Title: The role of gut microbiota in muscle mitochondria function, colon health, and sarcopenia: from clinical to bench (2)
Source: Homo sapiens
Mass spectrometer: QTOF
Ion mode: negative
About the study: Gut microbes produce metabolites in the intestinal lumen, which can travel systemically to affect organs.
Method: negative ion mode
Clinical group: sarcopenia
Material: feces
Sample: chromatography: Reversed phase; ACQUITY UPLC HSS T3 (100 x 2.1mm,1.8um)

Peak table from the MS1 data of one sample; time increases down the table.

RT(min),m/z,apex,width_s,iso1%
10.77,786.838,2.9e2,4,-
10.78,483.240,1.1e3,5,-
10.78,983.989,3.8e2,91,-
10.79,114.990,4.0e2,3,-
10.85,312.171,3.3e2,9,-
10.86,253.216,3.9e2,3,-
10.87,174.967,3.2e2,22,-
10.88,159.919,3.8e2,5,-
10.89,253.793,4.5e2,5,-
10.90,249.963,3.8e2,35,-
10.94,153.868,4.3e2,13,-
10.95,113.926,6.7e2,17,-
10.95,236.816,6.6e2,28,-
10.95,160.939,4.9e2,12,-
10.96,162.913,7.3e2,19,-
10.96,341.141,6.1e2,3,-
10.96,101.925,3.3e2,13,-
10.96,155.865,3.2e2,7,-
10.97,156.944,7.2e2,12,-
10.97,84.939,4.0e2,13,-
10.98,235.820,5.5e2,27,-
10.99,248.903,3.7e2,6,-
11.01,481.297,8.4e2,14,-
11.01,786.838,2.7e2,15,-
11.04,115.949,3.1e2,3,-
11.05,159.939,1.6e3,13,-
11.05,279.232,1.1e3,4,-
11.05,365.245,9.1e2,4,-
11.05,138.890,7.1e2,13,-
11.05,391.260,6.2e2,3,-
11.05,447.342,4.9e2,2,-
11.05,770.860,4.4e2,111,-
11.07,258.863,5.4e2,27,-
11.07,199.850,4.6e2,64,-
11.08,159.919,4.3e2,14,-
11.09,153.868,2.8e2,6,-
11.09,241.216,9.6e2,3,-
11.14,114.990,3.2e2,5,-
11.19,326.186,4.0e2,19,-
11.21,325.183,1.4e3,19,-
11.23,253.794,3.6e2,5,-
11.23,255.791,2.7e2,3,-
11.24,155.865,3.6e2,3,-
11.24,153.868,5.6e2,5,-
11.27,114.990,3.2e2,5,-
11.32,293.178,4.6e2,18,-
11.34,393.892,1.4e3,177,-
11.35,216.853,4.5e2,2,-
11.36,339.199,7.1e2,18,-
11.39,465.302,4.8e2,61,-
11.40,612.893,4.0e2,87,-
11.41,110.984,1.1e3,143,-
11.45,236.816,4.5e2,14,-
11.47,591.460,5.2e2,14,-
11.47,258.864,4.5e2,12,-
11.47,216.853,3.6e2,3,-
11.48,79.958,3.7e2,11,-
11.48,113.925,3.0e2,7,-
11.49,97.931,3.5e2,9,-
11.49,190.944,2.9e2,4,-
11.52,983.988,3.1e2,6,-
11.53,160.938,3.6e2,5,-
11.54,255.232,1.4e3,5,-
11.54,514.891,1.0e3,189,-
11.55,138.890,3.3e2,8,-
11.62,1036.991,6.6e2,179,-
11.63,268.953,8.8e2,125,-
11.67,113.989,1.6e3,146,-
11.68,282.250,4.4e2,5,-
11.68,786.839,3.0e2,6,-
11.70,79.958,3.8e2,2,-
11.79,786.838,3.2e2,5,-
11.82,499.915,5.8e2,136,-
11.83,520.908,9.6e2,157,-
11.83,500.912,4.8e2,167,-
11.86,79.958,4.0e2,3,-
11.87,60.988,5.3e2,165,-
11.88,299.906,2.8e2,4,-
11.89,174.967,4.7e2,49,-
11.91,363.941,8.7e2,155,-
11.91,190.944,3.2e2,8,-
11.92,249.963,4.3e2,63,-
11.94,529.866,6.5e2,99,-
11.95,114.990,3.5e2,9,-
11.96,226.977,7.1e2,76,-
11.96,204.970,6.0e2,148,-
11.97,284.931,6.4e2,129,-
12.02,650.865,5.5e2,198,-
12.02,786.838,2.8e2,11,-
12.07,364.938,7.2e2,123,-
12.07,114.949,1.5e3,4,-
12.07,307.263,1.3e3,5,22
12.07,103.977,1.2e3,3,-
12.07,201.906,1.1e3,2,-
12.07,197.962,9.2e2,2,-
12.07,119.947,8.4e2,2,-
12.07,97.931,5.9e2,2,-
12.07,79.958,5.2e2,5,-
12.07,485.280,4.9e2,2,-
12.09,101.002,1.4e3,3,-
12.09,467.276,5.7e2,4,-
12.10,363.250,8.1e2,3,-
12.10,433.253,7.9e2,2,-
12.10,389.266,5.5e2,2,-
12.10,431.351,4.5e2,6,-
12.10,509.287,4.4e2,3,-
12.11,281.247,1.5e3,4,22
12.11,156.990,6.7e2,2,-
12.11,255.232,6.4e2,3,-
12.11,493.292,4.2e2,3,-
12.12,241.216,3.4e2,3,-
12.12,381.008,1.3e3,2,-
12.13,538.995,7.6e2,4,-
12.13,201.957,6.7e2,2,-
12.14,501.024,1.5e3,2,-
12.14,441.016,1.5e3,2,24
12.14,157.035,1.2e3,3,-
12.14,346.011,8.9e2,2,-
12.14,503.024,5.7e2,2,-
12.14,316.978,4.4e2,8,-
12.14,254.997,3.6e2,2,-
12.15,599.005,8.8e2,3,-
12.15,756.993,6.8e2,2,-
12.15,427.236,6.0e2,4,-
12.15,202.987,4.8e2,6,-
12.15,412.985,4.5e2,2,-
12.16,674.991,1.2e3,3,32
12.16,334.975,6.5e2,7,-
12.16,694.959,5.8e2,3,-
12.16,428.963,4.8e2,6,-
12.16,774.966,4.0e2,3,-
12.17,772.970,1.3e3,3,-
12.17,536.971,1.1e3,3,-
12.17,708.941,1.1e3,3,-
12.17,848.957,9.4e2,2,-
12.17,174.993,7.9e2,7,-
12.17,361.988,7.1e2,10,-
12.17,618.974,4.4e2,3,-
12.17,352.942,4.3e2,8,-
12.17,129.023,4.1e2,6,-
12.17,650.932,4.0e2,3,-
12.17,632.955,7.9e2,4,-
12.17,156.982,7.8e2,6,-
12.17,414.928,6.5e2,4,-
12.17,790.943,6.5e2,4,-
12.17,568.925,5.5e2,3,-
12.17,710.937,5.5e2,3,-
12.17,554.946,5.4e2,3,-
12.17,930.959,4.8e2,2,-
12.17,570.921,4.7e2,2,-
12.17,396.957,3.9e2,5,-
12.17,792.941,3.8e2,3,-
12.17,634.952,3.5e2,4,-
12.18,210.931,1.1e3,9,-
12.18,377.966,8.4e2,9,-
12.18,238.969,6.7e2,6,-
12.18,370.918,6.6e2,5,-
12.18,131.972,4.8e2,6,-
12.18,476.963,3.9e2,6,-
12.19,237.950,9.6e2,9,-
12.19,474.966,8.6e2,5,-
12.19,175.962,7.9e2,6,-
12.19,388.888,5.1e2,4,-
12.19,300.008,3.3e2,9,-
12.20,212.927,9.6e2,7,-
12.20,368.922,6.9e2,7,-
12.20,237.972,4.9e2,7,-
12.20,413.912,4.7e2,6,-
12.20,415.906,4.3e2,6,-
12.20,190.984,4.0e2,3,-
12.20,177.957,3.1e2,4,-
12.21,270.974,9.2e2,12,-
12.21,176.985,7.4e2,11,-
12.21,510.905,3.5e2,4,-
12.21,221.025,3.3e2,5,-
12.21,263.035,3.1e2,4,-
12.22,381.957,5.0e2,8,-
12.22,386.891,3.8e2,6,-
12.22,239.945,5.1e2,6,-
12.22,434.919,3.2e2,4,-
12.22,151.918,3.2e2,4,-
12.23,204.000,9.4e2,6,-
12.23,379.961,7.2e2,9,-
12.23,231.978,4.7e2,7,-
12.23,981.015,3.8e2,16,-
12.24,352.917,1.0e3,9,-
12.24,372.885,4.9e2,11,-
12.24,370.889,4.8e2,5,-
12.24,346.011,4.7e2,6,-
12.25,194.989,2.9e2,3,-
12.26,274.917,6.5e2,13,-
12.27,276.930,6.5e2,8,-
12.27,350.947,5.5e2,11,-
12.27,103.977,5.5e2,6,-
12.27,127.873,4.6e2,10,-
12.27,170.907,3.7e2,4,-
12.27,241.216,3.7e2,20,-
12.28,61.989,1.0e3,8,-
12.28,254.949,9.0e2,9,-
12.28,129.870,5.7e2,6,-
12.28,186.886,4.4e2,7,-
12.29,146.966,1.4e3,5,-
12.29,178.951,5.9e2,6,-
12.29,212.902,5.7e2,8,-
12.29,213.905,4.8e2,5,-
12.30,188.882,4.7e2,6,-
12.30,114.948,4.1e2,4,-
12.30,499.917,3.9e2,3,-
12.31,240.924,9.1e2,5,-
12.31,214.896,5.9e2,8,-
12.31,206.975,4.9e2,5,-
12.31,242.919,4.8e2,2,-
12.32,148.968,5.8e2,9,-
12.32,170.833,5.1e2,2,-
12.32,141.937,3.5e2,3,-
12.33,189.861,9.2e2,5,-
12.33,216.881,7.6e2,3,-
12.33,172.882,6.1e2,9,-
12.33,147.861,5.0e2,4,-
12.33,168.834,5.0e2,4,-
12.33,150.938,4.7e2,10,-
12.33,193.854,4.5e2,2,-
12.33,172.830,4.0e2,2,-
12.34,143.868,1.5e3,4,-
12.34,145.865,1.4e3,3,-
12.34,191.858,1.0e3,3,-
12.34,194.956,1.0e3,8,-
12.34,177.913,6.8e2,3,-
12.34,218.875,5.4e2,12,-
12.34,245.895,4.0e2,2,-
12.35,136.892,1.4e3,9,-
12.36,259.816,1.2e3,2,-
12.36,168.913,1.0e3,9,-
12.36,170.911,6.3e2,5,-
12.37,155.865,1.5e3,8,-
12.37,955.968,8.6e2,5,-
12.37,94.981,6.7e2,4,-
12.37,182.930,4.2e2,7,-
12.37,208.825,3.8e2,5,-
12.37,154.868,3.5e2,3,-
12.37,270.808,3.0e2,2,-
12.37,268.953,3.0e2,4,-
12.37,166.835,9.9e2,5,-
12.37,97.932,8.6e2,11,-
12.37,92.929,6.8e2,3,-
12.37,146.866,5.4e2,2,-
12.37,144.870,5.2e2,2,-
12.37,173.885,5.1e2,5,-
12.37,520.908,4.0e2,5,-
12.37,94.925,3.8e2,4,-
12.38,193.816,9.6e2,22,-
12.38,190.852,8.5e2,6,-
12.38,171.889,7.7e2,4,-
12.38,196.811,6.2e2,5,-
12.38,198.808,5.5e2,20,-
12.38,157.863,4.9e2,14,-
12.38,253.846,4.2e2,4,-
12.38,163.839,3.1e2,3,-
12.39,256.845,2.8e2,3,-
12.40,216.853,8.0e2,5,-
12.40,241.793,7.4e2,11,-
12.40,294.853,3.8e2,3,-
12.41,243.790,6.5e2,11,-
12.41,197.930,3.6e2,18,-
12.41,199.850,3.3e2,5,-
12.42,197.904,1.6e3,11,-
12.42,222.952,1.3e3,14,-
12.42,195.933,1.1e3,19,-
12.42,216.880,6.6e2,7,-
12.42,217.869,5.1e2,6,-
12.42,280.867,3.5e2,4,-
12.42,245.895,9.0e2,5,-
12.43,115.921,5.6e2,14,-
12.44,201.835,4.6e2,13,-
12.46,177.913,6.6e2,7,-
12.46,141.017,5.2e2,13,-
12.46,201.025,3.4e2,3,-
12.46,59.015,3.4e2,8,-
12.46,268.953,3.3e2,10,-
12.47,232.873,3.7e2,19,-
12.47,141.936,3.0e2,4,-
12.48,255.232,2.9e2,3,-
12.49,217.851,3.5e2,4,-
12.50,217.863,4.1e2,7,-
12.50,201.905,3.5e2,16,-
12.52,146.966,1.1e3,15,-
12.52,173.886,3.4e2,8,-
12.53,200.905,4.3e2,10,-
12.55,198.907,1.1e3,17,-
12.55,181.839,4.6e2,8,-
12.56,177.845,8.6e2,13,-
12.56,92.928,3.0e2,3,-
12.58,119.947,5.8e2,15,-
12.58,148.967,3.8e2,11,-
12.58,201.889,3.6e2,7,-
12.58,983.989,3.6e2,25,-
12.60,223.848,9.6e2,10,-
12.60,127.871,5.7e2,13,-
12.61,179.842,7.9e2,12,-
12.61,122.894,5.9e2,11,-
12.63,125.874,7.3e2,12,-
12.63,200.805,2.8e2,6,-
12.64,226.825,2.8e2,3,-
12.65,181.937,3.6e2,7,-
12.67,257.924,4.5e2,18,-
12.67,241.216,2.9e2,4,-
12.68,363.941,2.9e2,7,-
12.69,265.919,3.8e2,8,-
12.69,157.863,2.9e2,3,-
12.70,196.885,5.9e2,9,-
12.71,238.888,7.2e2,26,-
12.71,218.905,4.2e2,13,-
12.72,352.823,9.8e2,20,-
12.72,152.918,5.3e2,20,-
12.72,450.789,4.5e2,13,-
12.72,346.814,4.3e2,25,-
12.72,472.771,4.1e2,8,-
12.73,179.882,1.1e3,17,-
12.73,336.857,5.9e2,16,-
12.73,374.805,5.7e2,26,-
12.73,314.875,5.0e2,28,-
12.73,250.846,4.3e2,13,-
12.73,488.738,4.1e2,8,-
12.73,259.838,3.7e2,5,-
12.73,80.957,3.0e2,2,-
12.73,345.807,2.8e2,6,-
12.74,81.954,1.5e3,17,-
12.74,178.951,1.2e3,21,-
12.74,271.836,3.1e2,12,-
12.75,218.886,3.8e2,16,-
12.75,118.942,3.8e2,21,-
12.75,272.828,3.6e2,8,-
12.76,368.790,5.6e2,18,-
12.76,87.926,5.0e2,28,-
12.77,243.844,6.8e2,19,-
12.77,384.760,5.2e2,20,-
12.77,212.901,4.1e2,18,-
12.78,151.887,1.4e3,22,-
12.78,503.702,4.8e2,18,-
12.78,390.772,3.4e2,21,-
12.79,183.877,5.0e2,44,-
12.79,245.843,4.3e2,17,-
12.79,195.877,3.4e2,6,-
12.80,332.837,4.0e2,3,-
12.80,196.925,3.9e2,16,-
12.81,270.829,8.7e2,29,-
12.81,180.831,4.5e2,53,-
12.82,150.938,8.0e2,27,-
12.82,287.831,4.6e2,21,-
12.83,367.787,6.5e2,16,-
12.84,249.839,4.5e2,17,-
12.85,166.910,8.1e2,31,-
12.85,329.842,6.7e2,27,-
12.86,248.845,6.2e2,22,-
12.88,405.827,3.4e2,20,-
12.88,272.828,3.2e2,7,-
12.88,162.893,2.8e2,2,-
12.89,223.847,3.4e2,3,-
12.91,226.824,3.7e2,19,-
12.91,172.880,2.9e2,4,-
12.92,389.769,6.9e2,28,-
12.96,221.825,4.9e2,15,-
12.97,178.963,4.7e2,7,-
12.97,200.945,3.8e2,25,-
12.97,249.843,3.7e2,7,-
13.00,168.911,3.6e2,23,-
13.01,981.015,2.9e2,8,-
13.02,305.797,4.8e2,46,-
13.03,216.877,3.1e2,5,-
13.07,245.865,7.3e2,21,-
13.09,172.881,3.4e2,3,-
13.09,168.912,3.2e2,2,-
13.12,226.824,2.8e2,6,-
13.13,200.945,3.3e2,18,-
13.15,87.926,3.8e2,6,-
13.15,181.937,3.2e2,19,-
13.15,186.883,3.1e2,6,-
13.16,245.866,7.3e2,11,-
13.16,255.821,4.5e2,51,-
13.17,221.825,5.9e2,3,-
13.18,203.858,4.8e2,44,-
13.20,168.912,3.1e2,5,-
13.21,389.769,2.9e2,5,-
13.21,981.016,2.8e2,10,-
13.22,223.823,4.4e2,19,-
13.25,185.876,3.4e2,14,-
13.26,238.890,3.1e2,4,-
13.27,221.824,5.6e2,6,-
13.30,393.893,3.7e2,22,-
13.32,87.926,3.5e2,29,-
13.32,247.866,2.8e2,3,-
13.33,59.015,3.5e2,4,-
13.33,1036.996,2.9e2,5,-
13.34,168.913,2.9e2,3,-
13.35,124.891,3.4e2,18,-
13.35,981.016,3.1e2,4,-
13.37,195.906,3.8e2,30,-
13.39,378.917,3.9e2,40,-
13.43,146.938,4.0e2,6,-
13.44,267.937,3.1e2,6,-
